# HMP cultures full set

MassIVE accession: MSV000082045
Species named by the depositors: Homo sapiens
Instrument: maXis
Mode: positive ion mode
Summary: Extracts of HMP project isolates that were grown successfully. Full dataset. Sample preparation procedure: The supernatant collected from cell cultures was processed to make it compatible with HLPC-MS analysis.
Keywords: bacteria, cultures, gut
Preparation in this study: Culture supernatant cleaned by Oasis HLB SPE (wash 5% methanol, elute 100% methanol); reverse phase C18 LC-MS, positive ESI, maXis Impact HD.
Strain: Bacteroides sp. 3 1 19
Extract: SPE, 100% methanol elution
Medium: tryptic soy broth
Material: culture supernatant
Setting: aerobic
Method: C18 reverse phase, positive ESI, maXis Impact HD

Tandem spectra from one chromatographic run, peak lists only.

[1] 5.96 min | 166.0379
* 120.0424 -> 999
* 166.0376 -> 120
* 84.9264 -> 118
* 103.0197 -> 117
* 107.0136 -> 94
* 102.9405 -> 64
* 149.0204 -> 58
* 91.0238 -> 46
* 121.0427 -> 39
* 124.0664 -> 39
* 139.0829 -> 37
* 139.0642 -> 35
* 122.0488 -> 25
* 83.0294 -> 21

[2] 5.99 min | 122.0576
* 105.0347 -> 999
* 122.0578 -> 539
* 106.0377 -> 237
* 79.0207 -> 105
* 109.9789 -> 100
* 97.9789 -> 65

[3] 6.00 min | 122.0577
* 105.0344 -> 999
* 122.0571 -> 396
* 106.0394 -> 148
* 79.0258 -> 129
* 103.0190 -> 100
* 106.8872 -> 46

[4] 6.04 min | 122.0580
* 105.0353 -> 999
* 122.0574 -> 228
* 106.0374 -> 107
* 79.0253 -> 97
* 104.0238 -> 46
* 108.9024 -> 46

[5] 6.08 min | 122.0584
* 105.0357 -> 999
* 122.0594 -> 126
* 79.0248 -> 113
* 106.0390 -> 30

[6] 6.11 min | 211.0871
* 211.0875 -> 999
* 114.0571 -> 170
* 200.0073 -> 137
* 98.0287 -> 95
* 115.0107 -> 85
* 183.0993 -> 82
* 117.0179 -> 78
* 127.0477 -> 78
* 195.0626 -> 75
* 140.0912 -> 72
* 196.0675 -> 69
* 112.9522 -> 62
* 115.9398 -> 62
* 154.0224 -> 62
* 133.9132 -> 55

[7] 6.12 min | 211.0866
* 211.0862 -> 999
* 86.0647 -> 116
* 155.1075 -> 72
* 153.0219 -> 68
* 98.0269 -> 58
* 81.0407 -> 53
* 154.0425 -> 53
* 84.9299 -> 48
* 97.0317 -> 48
* 138.0816 -> 43
* 208.8685 -> 39

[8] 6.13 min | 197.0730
* 197.0749 -> 999
* 172.9233 -> 184
* 179.0854 -> 150
* 154.0241 -> 141
* 141.1020 -> 129
* 142.9088 -> 124
* 119.9141 -> 116
* 120.0465 -> 111
* 153.0220 -> 103
* 169.0807 -> 94
* 110.0292 -> 90
* 174.9372 -> 86
* 134.0649 -> 73
* 124.0754 -> 69
* 150.9481 -> 51

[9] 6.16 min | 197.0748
* 197.0752 -> 999
* 131.9033 -> 138
* 99.0303 -> 134
* 169.0844 -> 127
* 98.0273 -> 91
* 74.9028 -> 87
* 121.0451 -> 87
* 94.8667 -> 80
* 154.0166 -> 76
* 170.0835 -> 73
* 174.9190 -> 73
* 84.0481 -> 69
* 149.9198 -> 54

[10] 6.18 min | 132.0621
* 86.0658 -> 999
* 110.9851 -> 137
* 96.9785 -> 119
* 117.9610 -> 116
* 78.9875 -> 98
* 87.0677 -> 98
* 119.9893 -> 84
* 132.0590 -> 84
* 121.9311 -> 70
* 106.9736 -> 67

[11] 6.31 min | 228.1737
* 228.1740 -> 999
* 86.0668 -> 115
* 155.9182 -> 115
* 84.0536 -> 109
* 157.9145 -> 109
* 95.0544 -> 93
* 181.0465 -> 86
* 143.0367 -> 83
* 212.0895 -> 77
* 150.9230 -> 74
* 83.0202 -> 67
* 213.9166 -> 67
* 211.0336 -> 61
* 163.9202 -> 58
* 116.0372 -> 54
* 180.9997 -> 54
* 211.0652 -> 54
* 85.0316 -> 51
* 175.0955 -> 42

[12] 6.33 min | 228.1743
* 228.1726 -> 999
* 181.0481 -> 118
* 145.8955 -> 112
* 126.0378 -> 106
* 196.9363 -> 106
* 193.1068 -> 91
* 83.0237 -> 87
* 97.0345 -> 87
* 171.8965 -> 87
* 85.0292 -> 69
* 163.9221 -> 69
* 180.9192 -> 69
* 184.0863 -> 69
* 125.0954 -> 66
* 186.8910 -> 60
* 119.9383 -> 57
* 144.9228 -> 54
* 167.9982 -> 54
* 90.9498 -> 42
* 76.9042 -> 36
